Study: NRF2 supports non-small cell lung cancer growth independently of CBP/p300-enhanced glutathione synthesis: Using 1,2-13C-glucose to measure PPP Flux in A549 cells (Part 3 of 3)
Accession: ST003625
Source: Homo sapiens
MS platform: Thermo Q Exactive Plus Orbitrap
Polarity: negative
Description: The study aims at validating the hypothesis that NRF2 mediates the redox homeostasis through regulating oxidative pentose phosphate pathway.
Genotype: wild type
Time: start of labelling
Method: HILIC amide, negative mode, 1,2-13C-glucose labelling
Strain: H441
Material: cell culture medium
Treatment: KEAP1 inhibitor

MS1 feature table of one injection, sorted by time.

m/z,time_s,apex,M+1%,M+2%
281.248,469,7.2e4,-,-
116.968,469,1.1e5,-,-
76.969,469,1.3e5,-,-
172.964,471,8.9e4,-,-
142.019,471,2.6e5,-,-
125.899,471,2.2e5,-,-
76.969,471,1.3e5,-,-
94.979,472,1.5e6,-,-
116.933,472,5.6e5,-,-
125.899,472,2.2e5,-,-
116.886,472,1.2e5,-,-
172.883,472,8.0e4,-,-
129.055,473,3.3e5,-,-
116.923,473,9.1e4,-,-
282.545,473,7.2e4,-,-
172.965,473,8.6e4,-,-
154.994,474,1.5e5,-,-
135.944,475,1.4e6,-,-
172.949,475,8.0e4,-,-
142.019,476,2.5e5,-,-
154.938,476,1.3e5,-,-
116.923,476,1.1e5,-,-
116.933,476,4.6e5,-,-
123.901,477,6.2e5,-,-
154.995,477,9.2e4,-,-
116.923,478,9.5e4,-,-
172.963,478,7.2e4,-,-
94.979,478,1.5e6,-,-
